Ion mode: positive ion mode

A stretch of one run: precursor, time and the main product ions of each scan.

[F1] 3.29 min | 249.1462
113.059 49
134.981 87
145.098 81
148.990 61
159.001 58
160.050 98
177.003 69
186.070 107
189.010 75
201.016 49
203.066 69
205.182 81
208.999 72
210.088 95
211.083 58
214.150 55
216.149 81
221.038 46
228.029 52
235.059 87
236.097 66
240.109 75
240.159 78
242.011 75
244.053 66
244.995 52
246.054 75
249.143 999

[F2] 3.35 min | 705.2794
149.100 55
177.086 59
181.050 999
182.051 154
199.061 198
223.071 48
319.120 49
327.157 91
328.166 61
343.102 664
351.223 65
369.162 65
411.179 68
439.492 49
477.020 65
500.780 65
505.234 53
517.087 68
524.591 59
529.033 55
558.259 59
569.706 57
594.031 59
607.125 49
622.033 65
644.011 548
645.011 126
703.395 51

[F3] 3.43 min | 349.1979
83.025 111
85.100 67
95.063 74
126.100 59
137.094 57
140.915 62
141.059 52
147.081 59
151.039 62
198.110 52
209.035 79
225.081 52
244.920 64
245.998 54
247.937 52
258.994 91
263.312 69
289.108 74
291.155 52
297.108 74
302.106 86
305.218 72
307.154 64
311.995 72
323.161 69
347.153 126
347.193 96
349.197 999

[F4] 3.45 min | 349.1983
109.106 72
119.077 44
155.002 48
173.032 60
188.025 48
196.106 37
196.172 62
217.007 51
219.024 53
219.172 37
227.201 48
228.038 83
249.147 44
263.927 55
277.160 44
293.210 51
295.150 39
299.004 46
307.141 67
320.068 42
321.166 39
331.179 58
333.245 44
338.998 55
347.127 65
347.175 44
347.199 39
349.200 999

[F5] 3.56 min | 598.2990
86.095 68
124.998 115
166.066 78
184.075 957
224.107 106
255.039 66
268.092 110
287.101 61
299.094 106
356.160 75
395.138 92
399.113 59
404.059 78
408.005 78
446.149 71
447.063 68
468.081 75
470.237 63
477.094 68
484.218 75
494.655 78
505.023 66
522.385 80
559.247 61
595.321 99
596.240 78
596.330 82
598.297 999

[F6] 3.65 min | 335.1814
103.069 44
114.098 51
125.099 51
131.072 51
133.089 55
145.100 40
165.007 42
177.111 61
179.061 53
180.043 57
197.126 55
208.091 63
211.115 49
220.141 47
227.108 49
240.971 55
253.179 42
265.106 49
272.138 75
276.143 49
289.207 51
290.045 51
290.141 57
301.218 47
317.176 61
333.062 49
333.167 135
335.185 999

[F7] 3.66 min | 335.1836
133.093 85
137.059 67
137.100 79
151.103 91
154.090 73
162.062 85
165.039 70
179.117 88
190.120 67
201.162 61
203.063 70
223.125 85
224.999 61
230.078 82
231.056 91
245.174 58
248.976 93
267.070 102
285.159 79
299.027 64
311.154 93
315.053 120
316.659 79
317.113 61
317.178 108
333.162 193
333.208 126
335.186 999

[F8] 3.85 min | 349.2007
107.085 86
138.967 50
139.036 92
145.045 58
147.120 53
167.104 53
181.984 70
188.988 67
189.097 75
193.128 58
195.150 64
207.099 61
221.069 81
245.154 50
252.077 72
275.112 83
281.093 72
290.977 86
293.182 97
323.014 75
327.127 56
328.114 61
331.197 95
333.209 58
337.059 67
339.155 97
347.183 234
349.198 999

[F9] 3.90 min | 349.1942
89.061 736
98.963 552
143.107 526
165.094 526
175.103 736
213.017 631
216.037 631
225.106 684
229.143 736
231.089 736
235.019 657
239.107 710
243.057 447
247.010 657
249.083 473
256.124 500
259.012 684
269.104 526
301.092 999
339.001 762
347.031 684
347.178 500

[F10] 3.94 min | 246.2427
109.102 50
152.064 63
159.034 67
167.032 37
170.110 41
176.994 39
179.070 60
186.929 61
202.068 56
207.019 56
208.099 45
213.096 45
219.019 48
223.081 39
225.082 41
226.107 63
227.187 71
243.044 65
246.239 999

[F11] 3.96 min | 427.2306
88.062 100
117.059 88
122.068 59
123.045 170
124.046 90
126.004 59
127.080 90
139.032 77
151.017 95
177.126 93
183.098 59
197.122 62
203.103 54
206.109 62
211.116 64
213.054 62
217.132 103
245.141 75
263.054 72
275.065 62
275.125 59
287.076 64
343.108 62
388.010 75
389.988 64
411.186 59
425.213 103
427.230 999

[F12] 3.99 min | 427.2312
109.065 40
111.079 47
153.019 52
168.044 41
179.107 32
183.103 72
189.116 31
236.064 44
246.144 72
250.933 47
253.026 34
267.136 31
270.110 35
286.097 49
313.229 38
337.134 35
352.137 40
366.034 37
368.061 35
377.020 29
389.133 29
398.118 31
404.425 29
406.040 32
419.658 43
420.278 47
425.205 37
427.235 999

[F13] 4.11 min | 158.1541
86.021 74
101.971 59
106.989 59
116.058 92
125.004 62
131.973 71
133.976 83
142.970 96
158.156 999

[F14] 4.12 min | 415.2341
97.102 206
125.097 57
126.094 63
157.099 99
171.105 245
186.158 57
189.113 97
190.004 60
217.149 73
218.155 57
222.994 94
238.995 78
267.017 70
278.134 68
300.102 81
332.220 60
334.149 89
343.180 60
357.061 81
357.106 86
361.977 86
367.166 73
370.658 70
373.234 63
378.152 76
405.792 63
412.959 63
415.235 999

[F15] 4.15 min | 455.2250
115.059 46
148.049 50
151.113 67
157.969 54
159.030 54
165.126 54
187.075 59
211.096 128
217.076 76
217.942 59
245.150 46
256.043 52
267.125 83
276.069 50
292.153 46
303.104 85
351.112 52
354.195 50
368.038 52
379.003 54
383.176 48
388.047 63
393.199 109
397.402 57
401.310 48
452.282 48
453.240 61
455.221 999

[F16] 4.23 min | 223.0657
79.046 85
83.085 103
99.042 85
146.995 85
151.034 67
169.039 85
175.023 124
179.949 60
180.120 106
182.900 71
187.096 74
190.996 67
198.982 81
200.090 89
202.068 142
207.144 71
208.038 99
208.115 124
209.013 67
212.119 138
223.066 999

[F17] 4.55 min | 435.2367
84.042 67
126.055 114
175.060 74
179.093 77
190.948 84
207.102 77
246.901 97
258.083 84
274.969 90
278.984 84
289.145 70
299.198 70
306.945 80
318.178 84
320.115 80
332.218 70
333.052 80
340.051 120
357.143 114
357.278 67
375.346 80
381.019 90
391.169 120
397.244 104
411.174 80
431.179 67
433.256 207
435.238 999

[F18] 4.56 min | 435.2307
97.099 78
125.098 75
151.118 122
185.120 82
185.999 112
188.070 143
207.057 75
219.100 71
227.130 139
228.097 65
228.124 85
246.907 92
269.151 82
270.961 82
276.994 65
285.119 71
302.955 75
308.883 82
356.094 133
377.182 122
379.225 71
417.087 88
420.136 71
433.179 68
433.217 102
433.261 313
433.680 92
435.234 999

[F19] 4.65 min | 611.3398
185.081 63
207.100 78
211.073 103
211.109 106
215.089 78
241.165 85
243.060 100
255.996 72
267.120 78
275.959 81
300.995 106
309.171 66
322.900 78
357.188 72
436.084 81
453.262 69
458.198 75
461.091 166
467.000 63
499.285 69
500.152 72
531.961 87
547.325 69
579.021 72
582.594 100
590.300 69
608.372 97
611.339 999

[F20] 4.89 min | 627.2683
83.084 84
139.074 84
152.121 84
220.993 105
225.934 84
227.130 128
244.005 90
263.950 99
275.044 96
278.223 99
351.964 87
393.998 87
401.218 139
413.978 93
439.170 119
455.077 81
457.174 168
467.271 113
542.013 136
591.316 84
591.426 90
607.350 84
613.333 105
622.099 110
624.035 999
625.024 203
625.356 253
627.273 767

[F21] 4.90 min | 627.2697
140.083 99
190.975 102
213.109 166
227.127 428
231.062 96
232.064 118
245.936 96
251.171 109
263.087 99
285.174 102
288.051 89
288.925 118
367.233 131
395.972 137
415.971 105
439.170 182
453.178 233
457.175 303
469.242 105
470.545 105
476.996 144
542.018 144
591.364 140
623.031 214
624.035 999
625.037 326
625.354 265
627.269 734

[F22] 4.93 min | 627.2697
101.003 67
155.071 92
235.143 81
273.101 67
292.947 90
301.032 62
310.952 62
313.956 67
333.957 64
396.978 62
403.150 64
407.209 81
457.989 67
459.664 76
503.179 62
521.260 62
542.000 101
542.035 71
542.988 67
547.201 74
560.027 78
622.038 120
624.036 999
624.109 67
624.305 200
625.033 159
625.359 200
627.265 198

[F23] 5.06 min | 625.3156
540.008 106
558.016 43
622.029 999
623.031 274
625.321 71

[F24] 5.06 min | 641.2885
96.047 101
123.119 78
136.992 78
151.079 81
183.104 92
193.087 81
209.047 75
215.059 104
227.140 124
228.064 81
245.067 164
263.083 245
301.107 92
303.113 92
350.216 86
412.327 98
438.209 112
453.181 553
454.183 236
461.021 95
471.171 138
472.192 150
473.320 81
494.206 121
552.547 83
623.257 144
638.339 95
641.283 999

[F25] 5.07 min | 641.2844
85.064 83
110.098 62
157.085 62
211.061 68
227.128 588
228.135 68
243.110 81
245.071 312
263.088 177
264.170 73
301.100 151
319.107 81
323.162 62
329.167 65
416.137 75
429.093 75
437.189 104
453.177 211
461.893 65
471.192 349
477.022 62
547.053 65
551.283 78
570.728 112
632.032 75
638.381 81
639.033 75
641.286 999

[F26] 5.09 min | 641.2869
153.090 114
156.098 53
187.019 50
209.051 79
227.055 61
227.127 127
228.128 66
229.162 57
230.088 70
248.971 61
259.091 64
263.081 156
277.212 57
291.038 61
303.114 88
333.145 61
347.986 79
353.245 53
413.691 57
437.277 77
439.279 50
453.097 53
453.183 180
454.200 70
471.201 165
597.295 50
639.401 66
641.282 999

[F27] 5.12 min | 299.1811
91.054 52
139.072 57
139.110 68
146.105 98
181.036 49
197.181 57
207.059 65
211.152 60
221.034 52
227.063 82
234.026 63
239.200 84
253.172 71
258.098 76
260.138 84
261.231 60
262.110 82
274.912 65
276.028 109
279.233 177
280.133 52
283.163 90
296.092 44
297.188 52
297.243 82
299.185 999

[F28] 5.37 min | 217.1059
148.055 101
151.944 75
156.112 69
158.064 108
186.108 98
193.000 52
217.105 999

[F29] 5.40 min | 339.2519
117.068 74
152.889 46
159.080 55
189.010 52
231.086 49
253.094 60
253.729 76
255.101 87
260.179 57
277.099 68
279.194 46
281.132 49
297.183 98
301.090 44
303.190 57
317.044 112
324.107 68
330.699 55
331.213 57
337.073 85
337.137 49
337.180 150
337.235 516
339.250 999

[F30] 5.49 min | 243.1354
80.949 64
111.010 58
180.999 64
192.982 67
194.105 73
199.995 47
214.092 69
226.120 52
231.098 56
243.137 999

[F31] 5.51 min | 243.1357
75.943 107
110.975 73
151.111 55
164.159 79
174.977 104
186.096 89
194.108 110
197.998 55
201.976 70
202.930 61
219.011 73
221.027 116
227.065 73
243.136 999

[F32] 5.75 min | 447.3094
175.108 52
197.921 50
258.996 111
267.196 52
277.010 70
282.116 45
286.182 56
289.092 45
291.028 63
293.009 54
369.194 49
382.203 45
383.153 75
386.131 45
392.112 50
397.357 56
401.173 137
414.209 49
417.198 49
419.176 372
420.178 71
424.194 71
429.381 52
437.189 125
438.189 52
442.187 130
445.305 84
447.308 999

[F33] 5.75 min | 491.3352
169.062 35
231.119 43
273.983 38
277.147 40
322.846 40
331.131 45
355.261 35
385.166 38
401.172 177
419.178 194
420.182 119
421.176 91
423.168 69
424.173 94
426.190 55
437.184 139
438.191 46
442.189 214
445.010 45
450.221 35
457.335 75
469.159 52
483.650 42
486.115 35
488.320 40
489.285 59
489.323 62
491.340 999

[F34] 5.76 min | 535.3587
125.093 33
173.090 36
178.110 33
180.109 43
188.108 44
189.071 28
191.037 41
207.034 29
245.069 73
245.137 48
284.912 29
295.111 29
314.096 30
371.156 58
437.188 52
457.028 29
460.187 54
471.189 29
492.178 33
501.168 29
514.783 30
515.308 44
519.850 37
523.116 59
525.773 32
533.298 50
533.374 101
535.362 999

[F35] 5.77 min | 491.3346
216.102 54
218.097 50
222.090 43
232.135 86
252.085 47
254.950 43
271.045 47
277.009 56
338.078 50
353.198 54
356.194 48
371.168 50
383.159 97
386.222 48
392.467 48
401.168 160
419.175 219
420.183 91
420.651 52
421.162 48
424.188 66
437.188 147
438.199 72
439.185 61
442.196 167
443.200 45
445.282 57
491.332 999

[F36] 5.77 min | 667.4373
174.067 64
236.898 81
302.184 64
312.241 121
323.111 81
340.316 74
342.869 87
363.044 71
426.135 91
445.278 81
447.268 71
459.303 81
473.292 67
480.363 64
490.211 71
498.190 81
525.766 64
539.154 77
563.224 81
573.135 74
584.244 74
599.328 87
621.371 84
624.030 77
653.414 64
665.368 67
665.427 71
667.429 999

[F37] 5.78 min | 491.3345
157.002 50
259.005 42
265.151 45
277.018 72
291.989 41
317.994 37
345.180 41
381.010 37
383.317 41
401.167 230
419.177 314
419.223 50
420.182 69
425.190 45
436.317 41
437.185 154
438.194 92
442.192 80
442.241 37
443.199 41
446.159 38
454.237 45
460.226 44
461.218 38
469.933 49
472.286 41
489.345 50
491.334 999

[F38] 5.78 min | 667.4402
110.065 88
173.075 82
209.949 71
211.145 82
215.051 68
231.141 85
247.073 122
302.166 82
303.105 78
351.195 119
358.205 75
359.189 71
368.405 88
371.164 122
373.186 71
377.244 78
504.363 163
548.089 82
586.149 78
594.243 75
608.128 68
624.370 82
633.802 88
636.396 71
651.434 75
664.401 139
665.405 99
667.437 999

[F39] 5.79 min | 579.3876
79.037 55
113.098 41
147.035 39
213.191 55
236.123 50
244.124 39
305.093 53
339.310 46
348.218 41
390.243 55
395.276 53
413.060 44
418.065 50
466.245 60
482.494 57
490.185 41
509.011 62
510.219 41
533.023 55
537.161 41
541.358 39
543.331 88
557.583 44
558.576 46
563.228 42
566.593 39
577.323 94
579.387 999

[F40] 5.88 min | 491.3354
144.073 84
155.039 47
165.070 63
167.108 86
201.002 45
230.093 43
237.113 43
241.195 52
251.208 45
254.138 88
261.049 61
277.005 88
292.031 43
343.903 77
344.916 43
351.150 102
390.062 45
401.160 68
402.166 77
410.318 45
419.168 66
420.188 75
421.253 50
425.141 84
485.297 45
489.217 56
489.313 86
491.336 999

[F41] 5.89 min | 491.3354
125.104 56
133.049 51
179.184 115
207.114 73
212.914 71
242.087 51
258.999 71
262.020 56
311.214 59
312.004 54
348.241 66
365.144 83
366.170 54
399.122 66
401.171 122
405.147 56
410.155 81
447.966 81
460.026 56
466.041 56
466.758 59
470.230 66
475.286 56
476.343 88
483.179 64
487.577 64
489.318 383
491.335 999

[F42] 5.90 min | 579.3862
132.079 110
133.085 72
145.104 69
189.115 69
213.033 78
227.127 66
234.992 75
274.968 85
299.985 72
357.253 88
385.176 150
399.322 81
418.088 94
437.231 66
453.159 66
471.282 100
472.781 66
490.233 81
497.187 78
499.353 132
507.539 75
539.704 72
573.013 91
577.116 138
577.291 66
577.377 388
577.769 75
579.391 999

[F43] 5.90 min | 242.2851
95.083 67
136.986 56
139.049 75
145.092 75
159.971 59
193.973 56
197.093 61
197.147 67
242.286 999

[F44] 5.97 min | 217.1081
85.072 538
136.039 749
203.060 403
206.097 999

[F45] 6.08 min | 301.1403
112.118 67
164.977 58
217.200 117
219.017 70
237.010 53
239.093 120
239.223 61
247.149 75
249.055 70
253.089 47
256.214 95
283.188 103
284.182 50
297.054 56
301.144 999

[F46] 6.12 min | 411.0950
133.963 50
149.128 60
157.089 66
171.141 50
192.182 79
196.049 50
217.167 101
219.182 69
225.145 82
227.172 88
257.035 69
290.100 97
302.001 53
311.114 60
318.145 82
334.997 79
335.268 107
339.168 116
343.226 79
348.179 69
356.159 72
356.229 79
368.221 63
389.066 122
390.177 91
394.296 91
409.223 57
411.096 999

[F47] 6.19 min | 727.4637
131.076 77
169.127 100
175.132 80
227.123 92
258.112 92
284.121 89
291.196 77
367.211 68
384.153 71
385.175 133
386.172 95
387.171 98
399.139 80
401.190 68
423.285 109
436.321 103
514.151 74
516.330 74
517.250 71
607.275 83
607.586 89
613.382 68
625.331 100
668.052 89
724.407 86
725.417 151
725.467 80
727.454 999

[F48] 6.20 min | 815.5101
233.094 86
274.056 49
287.143 62
289.174 44
346.250 62
349.222 62
389.160 49
397.163 71
420.210 49
455.980 57
484.260 79
512.334 44
534.277 44
577.056 66
598.285 51
633.428 46
649.875 62
698.386 64
729.402 101
731.287 64
732.707 60
791.723 55
795.085 49
811.559 62
812.465 46
813.493 51
813.629 49
815.511 999

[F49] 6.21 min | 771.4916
193.127 104
199.093 66
232.093 82
276.098 57
283.133 117
295.219 79
338.166 60
363.185 101
363.227 66
384.781 73
401.211 92
425.159 66
516.603 95
520.829 98
521.724 60
546.329 63
554.008 85
563.104 70
587.238 66
609.382 79
619.822 60
663.360 85
672.881 82
683.488 76
687.111 66
767.971 66
769.431 95
771.495 999

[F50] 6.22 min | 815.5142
101.067 49
194.951 39
246.104 39
288.147 46
288.188 58
350.355 39
354.968 46
359.253 49
365.208 44
375.192 49
423.174 42
442.067 42
458.957 42
462.214 60
463.257 55
517.194 46
517.374 44
553.314 42
566.248 49
605.834 60
665.392 46
697.402 44
729.411 44
772.535 53
800.548 49
812.043 74
812.580 53
815.520 999

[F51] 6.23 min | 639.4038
89.058 70
131.003 79
135.038 82
184.071 129
185.077 94
203.051 79
285.011 88
289.851 94
357.321 70
397.344 100
407.224 100
419.277 76
430.755 70
432.170 70
437.356 73
446.186 105
461.357 70
491.356 85
506.188 79
529.991 85
532.105 82
534.195 70
537.705 114
551.405 76
603.320 82
636.421 138
637.395 287
639.411 999
